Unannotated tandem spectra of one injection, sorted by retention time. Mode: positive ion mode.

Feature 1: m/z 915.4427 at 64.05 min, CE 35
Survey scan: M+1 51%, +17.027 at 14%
{"peaks": [[631.3672, 4], [645.4103, 2], [663.4401, 11], [735.3757, 9], [752.7179, 8], [753.3834, 100], [777.4359, 2], [795.3318, 3], [861.4680, 4], [879.3624, 7], [897.4273, 2]]}

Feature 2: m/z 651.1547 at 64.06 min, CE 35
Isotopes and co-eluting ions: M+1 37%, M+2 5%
{"peaks": [[271.0502, 100], [272.0268, 95], [433.1754, 3], [434.2213, 6], [476.0433, 5], [519.0685, 30], [520.1730, 95], [565.0269, 4], [566.0143, 6], [633.4687, 4]]}

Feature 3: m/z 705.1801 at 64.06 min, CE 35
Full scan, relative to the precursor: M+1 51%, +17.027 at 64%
{"peaks": [[213.2489, 23], [243.0356, 28], [250.9050, 38], [255.2677, 16], [279.1418, 19], [311.1396, 20], [335.2814, 16], [356.0581, 22], [356.7717, 20], [385.3182, 16], [391.3607, 19], [432.3622, 16], [434.8849, 19], [438.3343, 16], [493.3969, 21], [528.4965, 18], [534.3875, 23], [539.1161, 19], [588.7250, 30], [601.1655, 18], [604.2070, 23], [615.3636, 30], [617.3864, 20], [631.2260, 23], [643.4705, 34], [651.6555, 28], [658.9999, 26], [661.4914, 57], [671.9875, 31], [673.0797, 100], [675.2680, 44], [676.3784, 20], [677.3331, 24], [686.3942, 93], [687.3972, 98], [689.5961, 27]]}

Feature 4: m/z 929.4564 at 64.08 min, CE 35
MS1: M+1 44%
{"peaks": [[645.3920, 5], [646.4869, 3], [647.4926, 4], [678.3499, 5], [679.3996, 12], [750.3790, 3], [751.3857, 13], [767.4854, 13], [768.8099, 57], [769.4520, 100], [793.4905, 5], [811.4445, 3], [859.3771, 3], [877.4099, 6], [895.4885, 8], [913.3351, 3]]}

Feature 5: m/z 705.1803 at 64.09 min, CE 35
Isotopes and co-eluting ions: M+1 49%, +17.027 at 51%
{"peaks": [[219.7804, 10], [253.0850, 14], [309.3324, 21], [371.3667, 19], [375.1929, 19], [383.6713, 18], [401.4780, 20], [422.1534, 16], [438.3529, 17], [439.3009, 18], [447.2321, 13], [467.9828, 10], [517.6602, 16], [524.8227, 15], [528.4916, 28], [531.3124, 39], [537.0456, 23], [543.3762, 30], [554.7645, 15], [567.0630, 31], [571.3664, 11], [573.3470, 52], [583.1137, 10], [594.7951, 29], [601.1456, 11], [607.3054, 11], [619.0808, 56], [629.3310, 12], [649.0343, 12], [651.6758, 31], [653.5931, 12], [655.2953, 18], [669.1251, 14], [672.4933, 10], [686.4761, 59], [687.2884, 100]]}

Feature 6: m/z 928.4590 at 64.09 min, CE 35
{"peaks": [[644.2758, 4], [645.4229, 3], [676.4111, 6], [677.4677, 6], [748.2455, 9], [766.2860, 100], [790.3702, 3], [808.2620, 2], [874.3245, 5], [892.4326, 7], [910.4124, 3]]}

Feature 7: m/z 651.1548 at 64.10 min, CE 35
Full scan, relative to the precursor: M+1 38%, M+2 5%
{"peaks": [[271.0443, 100], [272.1765, 89], [313.0338, 3], [404.1060, 3], [433.1323, 2], [434.0203, 6], [476.2063, 5], [519.0748, 25], [520.0948, 97], [566.1748, 9], [608.2806, 2], [633.8115, 3]]}

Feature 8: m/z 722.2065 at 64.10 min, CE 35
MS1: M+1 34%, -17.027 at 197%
{"peaks": [[270.8440, 28], [285.9928, 17], [311.1747, 14], [317.2008, 45], [327.2554, 12], [334.8078, 25], [399.3228, 43], [405.4307, 11], [429.0721, 11], [440.0570, 13], [455.4156, 15], [519.0308, 18], [520.1363, 20], [534.4625, 19], [540.8369, 33], [554.1630, 13], [558.9695, 33], [573.3599, 20], [587.2895, 36], [592.5058, 12], [600.8369, 25], [603.5641, 17], [616.2702, 15], [636.3705, 12], [646.5607, 22], [650.4285, 30], [653.2891, 19], [661.1772, 79], [662.9070, 14], [676.0866, 78], [677.6097, 14], [690.1845, 22], [694.4228, 42], [697.1602, 58], [703.3207, 100], [704.2405, 28]]}

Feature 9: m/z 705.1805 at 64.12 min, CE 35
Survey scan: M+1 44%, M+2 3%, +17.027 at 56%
{"peaks": [[256.7112, 7], [266.7037, 6], [287.1586, 8], [297.9410, 16], [311.0776, 29], [313.0269, 14], [317.0868, 7], [318.3671, 9], [320.2951, 10], [389.2285, 6], [420.7302, 5], [443.1310, 6], [451.7584, 10], [487.0890, 25], [512.8931, 6], [513.5421, 18], [514.6287, 5], [516.3677, 6], [540.2977, 36], [559.3733, 13], [567.4963, 9], [573.0940, 7], [574.0772, 6], [600.3852, 12], [619.2512, 46], [623.5357, 6], [624.8654, 7], [646.2425, 6], [647.2190, 6], [659.5395, 6], [660.8082, 7], [661.6575, 14], [670.9126, 6], [673.4328, 16], [676.5320, 31], [687.3370, 100]]}

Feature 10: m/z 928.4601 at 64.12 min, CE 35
{"peaks": [[644.3152, 3], [645.4410, 3], [676.3365, 7], [677.3422, 5], [748.3787, 10], [766.3199, 100], [790.5130, 3], [874.4935, 5], [892.3918, 7], [910.3464, 2]]}

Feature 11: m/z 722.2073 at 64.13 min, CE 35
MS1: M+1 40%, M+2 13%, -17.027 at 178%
{"peaks": [[270.9355, 12], [272.0342, 13], [317.2761, 59], [341.0543, 10], [358.9105, 18], [371.1536, 5], [385.3383, 19], [397.1058, 26], [426.1887, 5], [444.9540, 8], [473.1692, 11], [490.9434, 8], [496.2065, 12], [533.3488, 6], [541.2958, 66], [549.8341, 19], [560.1876, 7], [563.5484, 6], [586.2827, 15], [587.2587, 21], [588.4691, 10], [590.4172, 7], [592.1908, 6], [605.4824, 18], [625.8643, 14], [651.5289, 12], [661.3088, 15], [662.7829, 10], [675.8372, 27], [677.4089, 6], [688.8671, 8], [698.7885, 15], [703.6564, 100], [704.4991, 20], [705.3879, 9], [712.9730, 14]]}

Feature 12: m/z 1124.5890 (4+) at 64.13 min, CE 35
{"peaks": [[600.2327, 5], [647.7277, 3], [657.0374, 16], [705.2386, 5], [706.0039, 2], [713.5961, 22], [714.4976, 12], [870.2200, 5], [1024.0381, 13], [1379.1410, 5], [1379.8724, 7], [1380.7382, 3], [1426.6809, 4], [1427.7599, 4], [1429.7904, 2], [1534.6498, 32], [1535.7104, 100], [1592.7734, 3]]}

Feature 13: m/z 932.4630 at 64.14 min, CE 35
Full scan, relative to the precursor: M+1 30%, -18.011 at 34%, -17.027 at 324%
{"peaks": [[646.3583, 5], [648.3725, 2], [679.4962, 2], [680.4668, 11], [750.4255, 2], [751.3040, 3], [752.3392, 8], [767.5665, 4], [768.4722, 16], [769.5554, 35], [770.4564, 100], [794.4576, 3], [812.3082, 3], [860.4553, 3], [878.4672, 9], [896.3672, 8]]}

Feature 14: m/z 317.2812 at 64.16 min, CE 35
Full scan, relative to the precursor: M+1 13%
{"peaks": [[221.2177, 2], [233.2436, 2], [245.2025, 3], [263.2325, 9], [280.7492, 6], [299.2260, 100]]}

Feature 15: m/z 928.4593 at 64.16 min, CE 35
{"peaks": [[644.2373, 3], [645.4130, 3], [676.4136, 7], [677.3611, 4], [748.4567, 8], [766.3492, 100], [874.3754, 5], [892.5555, 5]]}

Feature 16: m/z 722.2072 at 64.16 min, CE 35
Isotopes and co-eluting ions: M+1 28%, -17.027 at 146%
{"peaks": [[220.8916, 16], [271.2883, 11], [272.0946, 45], [295.0222, 37], [317.3345, 16], [394.7865, 26], [397.3916, 12], [418.4114, 14], [428.2959, 10], [438.5153, 27], [452.9059, 15], [460.2125, 9], [503.1652, 13], [523.4094, 35], [540.6823, 100], [541.3024, 55], [546.3052, 22], [557.4870, 41], [559.0651, 38], [570.1634, 11], [587.0477, 9], [588.3821, 27], [590.3608, 15], [602.2675, 20], [643.0285, 27], [644.2452, 19], [645.9577, 24], [661.2930, 11], [662.0566, 17], [676.3140, 9], [685.7837, 9], [689.2715, 16], [694.3246, 15], [696.4141, 11], [703.1479, 60], [704.3287, 68]]}

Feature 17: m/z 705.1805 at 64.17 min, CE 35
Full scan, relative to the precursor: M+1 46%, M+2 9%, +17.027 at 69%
{"peaks": [[264.0897, 16], [318.3834, 12], [436.3997, 16], [439.2366, 15], [451.1108, 16], [458.2357, 18], [488.3561, 36], [489.5652, 21], [507.8193, 23], [511.1919, 14], [513.4963, 12], [530.5851, 28], [531.4226, 28], [537.8627, 50], [571.0374, 15], [574.0849, 25], [578.2582, 22], [587.4194, 21], [589.3392, 76], [618.2906, 18], [632.4104, 24], [643.4418, 34], [645.2441, 14], [657.0832, 24], [661.3281, 32], [664.7455, 28], [670.0244, 28], [670.9512, 30], [671.7811, 21], [674.4550, 22], [677.6411, 17], [685.5003, 37], [687.0889, 45], [687.7900, 100], [689.1144, 12], [696.5406, 18]]}

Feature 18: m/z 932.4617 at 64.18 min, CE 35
{"peaks": [[628.1529, 2], [645.3456, 3], [646.3286, 5], [647.4949, 3], [648.5090, 3], [678.5581, 2], [679.4454, 5], [680.3840, 7], [751.4233, 4], [752.2440, 10], [767.7972, 6], [768.4562, 15], [769.5699, 29], [770.4577, 100], [794.4709, 4], [860.5643, 4], [878.4181, 6], [896.4953, 7], [914.2323, 2]]}

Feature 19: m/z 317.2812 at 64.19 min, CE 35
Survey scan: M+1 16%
{"peaks": [[122.9678, 2], [233.2772, 2], [251.2470, 3], [263.2434, 7], [281.2183, 71], [299.2444, 100]]}

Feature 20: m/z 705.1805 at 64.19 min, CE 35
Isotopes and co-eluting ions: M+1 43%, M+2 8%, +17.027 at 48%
{"peaks": [[217.0496, 12], [268.2300, 31], [299.2908, 22], [323.2794, 28], [335.4015, 13], [349.4012, 27], [355.1915, 20], [438.3983, 20], [440.2229, 42], [450.1082, 20], [469.4418, 14], [473.1311, 20], [495.1815, 74], [498.0573, 19], [500.2305, 28], [511.0284, 14], [516.3976, 30], [539.5070, 31], [555.5324, 18], [557.4899, 16], [571.3622, 84], [574.2711, 52], [586.4600, 27], [587.2359, 10], [589.5179, 23], [621.4304, 28], [623.5345, 26], [633.3066, 35], [647.4239, 24], [652.3271, 24], [654.5117, 55], [661.5187, 20], [662.3906, 28], [678.1379, 25], [687.7312, 100], [688.4650, 43]]}

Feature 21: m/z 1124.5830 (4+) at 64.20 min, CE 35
{"peaks": [[483.2858, 5], [543.2446, 3], [576.3359, 3], [599.9156, 6], [600.5536, 7], [656.6086, 20], [657.3818, 12], [704.6182, 14], [705.5458, 5], [713.4772, 32], [714.1398, 32], [714.8102, 4], [869.4294, 9], [870.9890, 4], [918.5640, 3], [1023.7537, 34], [1057.0221, 3], [1061.6295, 8], [1199.5432, 4], [1330.9044, 3], [1368.7540, 4], [1378.8851, 11], [1379.6466, 11], [1380.8201, 4], [1417.4613, 3], [1425.7299, 4], [1426.7217, 8], [1427.7704, 4], [1429.3890, 4], [1486.0353, 4], [1534.7155, 100], [1535.6179, 93], [1536.5476, 7], [1591.7504, 11], [1592.6866, 7], [1648.8077, 4]]}

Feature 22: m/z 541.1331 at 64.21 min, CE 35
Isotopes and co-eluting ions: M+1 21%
{"peaks": [[164.9171, 15], [185.1828, 4], [187.0962, 14], [203.1397, 3], [210.9123, 9], [217.1021, 4], [223.2270, 4], [229.1471, 25], [231.0666, 100], [237.1342, 5], [255.0381, 53], [273.1257, 33], [274.1939, 5], [315.0944, 4], [333.0239, 10], [341.1428, 13], [357.4178, 4], [359.0822, 17], [367.3162, 4], [377.1644, 52], [401.2612, 3], [411.9135, 6], [453.2813, 5], [455.1170, 3], [460.0165, 3], [467.2972, 3], [475.1600, 3], [481.3359, 7], [482.0878, 3], [491.6716, 4], [497.4165, 5], [505.4622, 4], [513.4889, 10], [522.5043, 14], [523.2313, 21], [527.4886, 4]]}

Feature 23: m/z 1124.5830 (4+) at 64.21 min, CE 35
{"peaks": [[534.0892, 3], [598.9460, 5], [599.8179, 8], [648.8123, 2], [656.5890, 14], [657.4307, 13], [678.1306, 3], [699.2355, 2], [705.0086, 10], [706.2223, 8], [713.5852, 27], [714.3912, 35], [820.1516, 2], [856.0413, 4], [869.8730, 6], [870.7600, 3], [1023.4792, 9], [1024.1161, 37], [1047.9181, 3], [1062.0569, 6], [1062.7762, 2], [1198.6694, 4], [1201.4805, 5], [1249.5870, 4], [1379.4431, 16], [1425.6420, 3], [1426.8397, 4], [1427.7623, 10], [1428.6954, 5], [1503.6644, 3], [1534.9731, 97], [1535.6566, 100], [1536.4335, 26], [1567.7812, 3], [1592.0242, 7], [1592.6837, 2]]}

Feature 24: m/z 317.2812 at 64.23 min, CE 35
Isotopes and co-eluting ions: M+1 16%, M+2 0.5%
{"peaks": [[245.2849, 2], [251.2969, 4], [281.3001, 67], [298.3071, 3], [299.2924, 100]]}

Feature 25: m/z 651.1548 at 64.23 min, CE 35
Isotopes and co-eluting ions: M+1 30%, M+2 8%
{"peaks": [[271.0927, 100], [433.0046, 5], [475.1451, 3], [519.1412, 62], [565.0454, 6]]}

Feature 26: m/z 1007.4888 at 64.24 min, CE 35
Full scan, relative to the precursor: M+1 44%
{"peaks": [[311.2328, 2], [845.3169, 3], [988.6516, 7], [989.3024, 100]]}

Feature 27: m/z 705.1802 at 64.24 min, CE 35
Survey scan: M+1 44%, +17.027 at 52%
{"peaks": [[225.1546, 8], [237.2657, 10], [239.2876, 11], [257.1269, 14], [299.1405, 10], [301.0263, 18], [308.9980, 21], [314.7372, 9], [317.3011, 100], [381.3367, 6], [391.0898, 7], [411.4045, 11], [451.8081, 28], [453.4207, 11], [467.7955, 10], [480.3619, 9], [485.4565, 14], [545.4991, 8], [554.1856, 10], [558.0872, 19], [567.8090, 12], [583.2046, 27], [610.0938, 8], [615.2035, 10], [618.7401, 10], [619.8312, 27], [623.9942, 26], [632.4335, 9], [633.5397, 16], [646.0620, 34], [647.4490, 8], [673.4573, 14], [677.5963, 22], [678.2974, 8], [687.4857, 94], [688.3392, 65]]}

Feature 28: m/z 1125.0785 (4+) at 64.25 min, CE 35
{"peaks": [[576.3165, 2], [599.9817, 15], [647.9045, 5], [656.7322, 19], [657.4048, 14], [704.9482, 9], [713.5919, 33], [714.4726, 16], [763.1017, 3], [861.9747, 2], [869.2467, 4], [870.3942, 10], [878.7740, 2], [962.2177, 2], [999.7439, 3], [1023.6508, 27], [1099.4021, 3], [1106.4767, 3], [1200.7603, 4], [1249.7362, 2], [1378.7871, 16], [1379.9235, 11], [1380.8855, 2], [1426.7968, 6], [1427.8820, 5], [1428.7941, 8], [1429.5861, 2], [1486.1764, 8], [1503.2983, 3], [1504.4650, 4], [1525.8645, 5], [1534.3588, 38], [1535.1024, 100], [1535.8350, 53], [1568.8048, 3], [1592.3738, 4]]}

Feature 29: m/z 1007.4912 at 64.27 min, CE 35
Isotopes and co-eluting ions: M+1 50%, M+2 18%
{"peaks": [[311.2513, 11], [827.2008, 3], [861.1443, 4], [924.5315, 2], [959.2644, 3], [971.7126, 5], [989.2583, 100]]}

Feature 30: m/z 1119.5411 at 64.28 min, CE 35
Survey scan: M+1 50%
{"peaks": [[673.4996, 2], [705.2523, 6], [777.3001, 3], [794.8854, 4], [795.4863, 51], [819.4919, 3], [837.3810, 4], [885.2686, 3], [903.2964, 5], [921.4430, 5], [957.2723, 100], [1065.3127, 4], [1083.5446, 5]]}

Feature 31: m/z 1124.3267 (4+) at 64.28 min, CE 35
{"peaks": [[600.3051, 4], [634.3409, 5], [655.9421, 3], [656.6740, 11], [657.2997, 8], [704.4316, 3], [705.1417, 3], [713.9756, 39], [714.8668, 9], [811.1348, 2], [869.6460, 12], [871.1309, 3], [960.7886, 3], [1023.8116, 32], [1024.6884, 10], [1046.9803, 2], [1062.0128, 8], [1062.6752, 3], [1084.5886, 3], [1105.4427, 3], [1199.6007, 2], [1315.5940, 3], [1378.7184, 6], [1379.3772, 8], [1380.3503, 5], [1426.6752, 3], [1427.7648, 11], [1503.7614, 2], [1534.0424, 15], [1534.7802, 51], [1535.4531, 100], [1536.3016, 16], [1568.4271, 3], [1591.7638, 6], [1592.5706, 5], [1648.7289, 5]]}

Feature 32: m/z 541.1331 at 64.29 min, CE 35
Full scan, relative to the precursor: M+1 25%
{"peaks": [[164.8739, 6], [173.0021, 6], [183.0522, 4], [185.1324, 5], [187.1958, 9], [193.2129, 4], [199.1260, 5], [211.0659, 16], [213.1038, 6], [226.9734, 9], [229.1403, 6], [231.1029, 100], [255.0453, 42], [257.1812, 3], [273.0118, 30], [291.0729, 3], [315.1606, 10], [318.9174, 4], [337.1901, 5], [341.0606, 5], [359.0856, 30], [376.3254, 8], [377.0803, 52], [396.6660, 3], [409.4053, 3], [411.3235, 3], [427.5217, 4], [483.1035, 4], [490.9962, 3], [494.7805, 6], [495.3912, 3], [509.3043, 4], [513.4720, 4], [522.4813, 19], [523.2422, 15], [524.0923, 6]]}

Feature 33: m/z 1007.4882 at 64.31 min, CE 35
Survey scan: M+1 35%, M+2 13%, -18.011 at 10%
{"peaks": [[311.0511, 2], [519.2345, 3], [714.9736, 3], [844.7960, 3], [845.4073, 4], [857.5985, 3], [977.4612, 2], [987.3108, 6], [989.3042, 100]]}

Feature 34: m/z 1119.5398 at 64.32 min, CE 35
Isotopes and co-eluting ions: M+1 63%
{"peaks": [[673.3057, 5], [705.4478, 6], [777.4368, 5], [795.3699, 65], [819.4921, 4], [837.3431, 2], [903.4783, 5], [921.3633, 7], [939.3737, 4], [956.7208, 7], [957.3633, 100], [999.3075, 3], [1065.4259, 3], [1083.3632, 6], [1101.3857, 3]]}

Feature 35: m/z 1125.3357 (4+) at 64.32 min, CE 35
{"peaks": [[599.4373, 3], [600.3867, 3], [647.6589, 4], [657.2271, 11], [713.6835, 16], [714.4690, 14], [819.9055, 2], [870.3695, 2], [1023.8123, 11], [1024.5166, 2], [1062.0614, 5], [1378.8478, 5], [1379.7283, 5], [1426.5853, 3], [1427.8556, 3], [1503.0116, 2], [1534.4747, 6], [1535.6241, 100]]}

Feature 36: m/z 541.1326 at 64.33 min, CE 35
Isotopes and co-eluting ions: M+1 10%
{"peaks": [[159.0489, 3], [164.8001, 5], [169.0208, 6], [185.2124, 5], [187.1722, 5], [200.9209, 8], [211.0513, 18], [213.0288, 20], [226.9100, 15], [229.1249, 29], [231.0831, 100], [255.1047, 69], [267.1940, 6], [271.1149, 4], [273.1086, 50], [291.1122, 10], [295.2734, 5], [315.1433, 4], [340.9456, 3], [347.2780, 3], [358.9906, 43], [368.7310, 6], [377.1090, 63], [407.1371, 3], [423.2608, 4], [425.5007, 7], [435.4530, 5], [451.4211, 4], [467.0555, 5], [481.3589, 9], [495.2700, 3], [497.3465, 5], [505.9036, 5], [518.6862, 4], [523.3691, 30], [524.2725, 5]]}

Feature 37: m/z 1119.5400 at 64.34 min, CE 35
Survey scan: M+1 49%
{"peaks": [[673.3794, 3], [705.3922, 5], [777.5671, 3], [795.3894, 58], [819.3488, 3], [837.2976, 3], [903.3503, 3], [921.3846, 6], [939.4873, 4], [957.3416, 100], [1083.3745, 7]]}

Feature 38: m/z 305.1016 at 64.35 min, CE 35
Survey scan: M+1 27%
{"peaks": [[202.9523, 100]]}

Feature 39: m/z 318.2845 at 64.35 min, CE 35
{"peaks": [[238.1085, 2], [244.2440, 4], [246.2632, 3], [251.2634, 2], [252.2422, 4], [262.9866, 4], [264.2341, 7], [277.0034, 2], [281.2478, 19], [282.2986, 68], [300.3023, 100], [301.0655, 17]]}

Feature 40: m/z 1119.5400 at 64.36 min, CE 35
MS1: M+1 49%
{"peaks": [[705.3734, 3], [706.3905, 3], [778.3568, 2], [795.6265, 23], [796.4092, 40], [820.5137, 3], [904.2748, 3], [922.3376, 6], [940.3535, 3], [957.2537, 13], [958.3062, 100], [1084.4315, 5], [1102.3418, 2]]}

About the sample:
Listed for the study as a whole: Petroselinum crispum, blank sample
Mass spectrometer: LTQ-FT (Thermo Fisher Scientific)
Sample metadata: organism: Petroselinum crispum; treatment: greenhouse grown, 15N labeled; cultivar: Paramount; tissue: shoot
Title: LC-MS analysis of parsley
Repository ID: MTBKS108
